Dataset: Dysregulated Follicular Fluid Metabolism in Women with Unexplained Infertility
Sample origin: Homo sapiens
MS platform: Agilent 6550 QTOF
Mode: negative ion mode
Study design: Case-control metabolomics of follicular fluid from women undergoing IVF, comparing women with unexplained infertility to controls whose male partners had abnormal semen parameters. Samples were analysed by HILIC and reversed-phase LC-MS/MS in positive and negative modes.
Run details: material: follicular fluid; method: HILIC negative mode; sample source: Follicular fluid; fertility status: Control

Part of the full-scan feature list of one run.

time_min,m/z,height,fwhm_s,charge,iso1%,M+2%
18.84,233.9991,1.6e3,168,-,-,-
18.84,343.0669,1.0e3,28,-,-,-
18.84,617.0558,9.8e2,24,-,-,-
18.84,721.0023,8.9e2,128,-,-,-
18.84,685.0109,8.4e2,13,-,-,-
18.84,638.9939,7.4e2,37,-,-,-
18.84,833.0081,6.9e2,66,-,-,-
18.84,902.9933,6.8e2,17,-,-,-
18.84,857.0041,6.5e2,82,-,-,-
18.84,422.0996,6.3e2,47,-,-,-
18.84,758.9973,6.2e2,75,-,-,-
18.84,979.0114,5.6e2,42,-,-,-
18.84,481.1258,4.4e2,25,-,-,-
18.86,298.0292,1.2e3,151,-,-,-
18.86,590.9872,7.3e2,16,-,-,-
18.86,653.0056,7.0e2,99,-,-,-
18.86,933.0174,6.9e2,12,-,-,-
18.86,281.0515,6.9e2,58,-,-,-
18.86,777.0098,6.7e2,29,-,-,-
18.86,929.0255,6.0e2,34,-,-,-
18.86,915.0053,5.9e2,59,-,-,-
18.87,125.8960,1.3e3,175,-,-,-
18.87,592.9940,8.1e2,45,-,-,-
18.87,606.9919,8.0e2,45,-,-,-
18.87,749.0026,7.9e2,52,-,-,-
18.87,139.0011,6.5e2,33,-,-,-
18.87,879.0043,6.2e2,36,-,-,-
18.87,985.0235,4.7e2,30,-,-,-
18.91,146.0209,1.6e3,121,-,-,-
18.91,875.0061,7.8e2,22,-,-,-
18.91,496.9903,7.5e2,13,-,-,-
18.91,637.0012,7.3e2,42,-,-,-
18.91,403.1245,6.9e2,46,-,-,-
18.91,925.0053,6.5e2,17,-,-,-
18.91,829.0019,6.4e2,21,-,-,-
18.91,217.0196,6.3e2,13,-,-,-
18.97,167.0169,1.4e3,17,-,-,-
18.97,283.0384,9.9e2,170,-,-,-
18.97,438.2732,9.7e2,164,-,-,-
18.97,543.0020,7.7e2,30,-,-,-
18.97,360.1005,7.5e2,13,-,-,-
18.97,790.9999,7.3e2,44,-,-,-
18.97,186.0722,6.2e2,14,-,-,-
18.97,383.1367,5.8e2,32,-,-,-
18.97,347.0170,5.7e2,12,-,-,-
19.03,123.8985,1.5e3,193,-,-,-
19.03,671.0019,8.7e2,39,-,-,-
19.03,737.0017,8.5e2,22,-,-,-
19.03,479.1666,7.9e2,48,-,-,-
19.03,687.0027,7.7e2,117,-,-,-
19.03,628.9951,7.2e2,22,-,-,-
19.03,601.0007,5.7e2,32,-,-,-
19.03,937.0163,5.6e2,41,-,-,-
19.03,612.9962,5.4e2,44,-,-,-
19.04,327.0199,1.8e3,177,-,-,-
19.04,323.0241,8.3e2,94,-,-,-
19.04,660.9869,7.2e2,32,-,-,-
19.04,440.2723,6.8e2,29,-,-,-
19.04,544.2001,5.8e2,50,-,-,-
19.04,509.5530,5.5e2,14,-,-,-
19.04,582.9950,4.7e2,33,-,-,-
19.06,893.0116,7.5e2,11,-,-,-
19.06,442.0972,7.4e2,21,-,-,-
19.06,461.1585,6.6e2,38,-,-,-
19.06,630.9900,5.6e2,18,-,-,-
19.06,664.0861,5.2e2,22,-,-,-
19.09,431.1642,1.2e3,233,-,-,-
19.09,309.0450,9.7e2,103,-,-,-
19.09,501.1679,6.5e2,69,-,-,-
19.09,547.0678,5.6e2,20,-,-,-
19.15,277.0459,9.6e2,143,-,-,-
19.15,770.9914,7.3e2,24,-,-,-
19.15,717.4942,6.7e2,144,-,-,-
19.15,681.0090,6.7e2,30,-,-,-
19.15,923.0159,6.2e2,61,-,-,-
19.15,669.4458,5.4e2,25,-,-,-
19.19,797.0132,7.9e2,26,-,-,-
19.19,838.9976,7.4e2,26,-,-,-
19.19,637.0640,6.6e2,180,-,-,-
19.19,953.0046,5.8e2,39,-,-,-
19.19,951.0276,5.7e2,32,-,-,-
19.19,791.0171,5.0e2,14,-,-,-
19.22,327.1931,1.3e3,77,-,-,-
19.22,442.1339,8.9e2,158,-,-,-
19.22,793.0027,8.4e2,39,-,-,-
19.22,495.2931,8.1e2,161,-,-,-
19.22,803.0081,7.4e2,54,-,-,-
19.22,837.0012,7.0e2,99,-,-,-
19.22,863.0078,6.9e2,62,-,-,-
19.22,843.1307,6.7e2,108,-,-,-
19.22,153.0160,6.7e2,60,-,-,-
19.22,540.9912,6.3e2,69,-,-,-
19.22,965.0208,6.2e2,42,-,-,-
19.22,931.0016,5.8e2,18,-,-,-
19.22,981.0032,5.6e2,28,-,-,-
19.22,171.0141,5.0e2,41,-,-,-
19.28,634.9983,7.5e2,38,-,-,-
19.28,879.0158,7.4e2,50,-,-,-
19.28,710.9933,7.1e2,26,-,-,-
19.28,442.0904,6.9e2,17,-,-,-
19.28,949.0112,6.8e2,65,-,-,-
19.28,472.1629,6.8e2,84,-,-,-
19.28,514.9852,6.7e2,32,-,-,-
19.28,886.9993,6.4e2,33,-,-,-
19.28,941.0125,6.1e2,53,-,-,-
19.28,858.9975,5.6e2,22,-,-,-
19.28,614.9824,5.1e2,28,-,-,-
19.34,289.0630,1.1e3,181,-,-,-
19.34,608.9865,7.2e2,38,-,-,-
19.34,903.0112,6.7e2,57,-,-,-
19.34,318.0883,6.7e2,69,-,-,-
19.34,513.1714,6.2e2,20,-,-,-
19.34,951.5617,6.0e2,64,-,-,-
19.34,989.0340,5.0e2,15,-,-,-
19.38,290.0592,1.3e3,180,-,-,-
19.38,657.0051,8.5e2,24,-,-,-
19.38,624.9994,8.3e2,45,-,-,-
19.38,372.1284,8.0e2,31,-,-,-
19.38,678.9914,7.5e2,85,-,-,-
19.38,263.0468,7.2e2,81,-,-,-
19.38,524.9910,7.1e2,29,-,-,-
19.38,829.0037,6.9e2,17,-,-,-
19.38,557.0048,6.8e2,23,-,-,-
19.38,281.0514,6.6e2,61,-,-,-
19.38,921.0114,6.5e2,49,-,-,-
19.38,953.0251,6.2e2,41,-,-,-
19.38,971.0184,6.1e2,37,-,-,-
19.38,745.5227,6.0e2,18,-,-,-
19.38,939.0186,6.0e2,42,-,-,-
19.38,173.0402,4.9e2,19,-,-,-
19.39,261.0510,1.4e3,206,-,-,-
19.39,638.9930,9.5e2,60,-,-,-
19.39,309.0450,9.2e2,83,-,-,-
19.39,499.3550,8.3e2,106,-,-,-
19.39,849.0050,7.7e2,126,-,-,-
19.39,790.9938,7.5e2,21,-,-,-
19.39,727.0035,7.3e2,65,-,-,-
19.39,506.9924,6.9e2,27,-,-,-
19.39,973.0209,6.9e2,65,-,-,-
19.39,967.0171,6.1e2,74,-,-,-
19.39,983.0114,6.0e2,13,-,-,-
19.39,351.0865,5.9e2,34,-,-,-
19.39,135.0277,4.9e2,39,-,-,-
19.45,667.0082,9.2e2,82,-,-,-
19.45,672.9940,8.3e2,95,-,-,-
19.45,646.9834,7.6e2,34,-,-,-
19.45,873.0097,7.5e2,68,-,-,-
19.45,945.0136,7.4e2,75,-,-,-
19.45,841.0141,7.0e2,45,-,-,-
19.45,899.0135,6.5e2,99,-,-,-
19.45,397.2218,6.1e2,42,-,-,-
19.45,629.3743,5.3e2,59,-,-,-
19.51,785.0106,8.8e2,58,-,-,-
19.51,703.0012,8.7e2,146,-,-,-
19.51,631.4958,7.0e2,164,-,-,-
19.51,682.9978,6.9e2,72,-,-,-
19.51,895.0137,6.7e2,113,-,-,-
19.51,147.0049,6.3e2,50,-,-,-
19.54,847.6326,1.4e3,144,1,66,-
19.54,558.1936,1.2e3,171,-,-,-
19.54,374.0798,7.8e2,89,-,-,-
19.54,383.1701,7.7e2,145,-,-,-
19.54,445.1662,7.7e2,138,-,-,-
19.54,340.0375,7.2e2,87,-,-,-
19.54,570.9976,6.4e2,49,-,-,-
19.54,802.1265,6.1e2,88,-,-,-
19.56,602.9926,7.9e2,23,-,-,-
19.56,777.0103,7.3e2,38,-,-,-
19.56,797.0087,6.9e2,20,-,-,-
19.56,524.9993,6.6e2,24,-,-,-
19.56,390.3062,6.5e2,78,-,-,-
19.56,586.9993,6.5e2,81,-,-,-
19.60,330.0798,1.3e3,126,-,-,-
19.60,620.9987,8.8e2,118,-,-,-
19.60,415.1416,8.1e2,110,-,-,-
19.60,783.0106,7.6e2,43,-,-,-
19.60,461.1580,7.4e2,73,-,-,-
19.60,951.5602,7.3e2,56,-,-,-
19.60,837.0137,6.8e2,26,-,-,-
19.60,901.0147,6.6e2,33,-,-,-
19.60,474.9943,5.8e2,21,-,-,-
19.60,496.9860,5.6e2,30,-,-,-
19.60,245.0931,5.2e2,16,-,-,-
19.68,671.0104,8.9e2,14,-,-,-
19.68,845.0144,8.0e2,75,-,-,-
19.68,807.0046,7.9e2,125,-,-,-
19.68,617.0559,7.2e2,30,-,-,-
19.68,555.0005,7.0e2,46,-,-,-
19.68,859.0136,6.6e2,116,-,-,-
19.68,478.9937,5.7e2,38,-,-,-
19.68,919.0161,5.0e2,29,-,-,-
19.72,361.0964,1.2e3,174,-,-,-
19.72,689.0077,8.3e2,42,-,-,-
19.72,861.0079,6.8e2,52,-,-,-
19.72,522.9954,5.5e2,45,-,-,-
19.72,583.0059,5.3e2,22,-,-,-
19.74,821.6160,1.8e3,172,-,-,-
19.74,409.2647,8.7e2,57,-,-,-
19.74,152.8800,7.8e2,95,-,-,-
19.74,827.0076,7.7e2,31,-,-,-
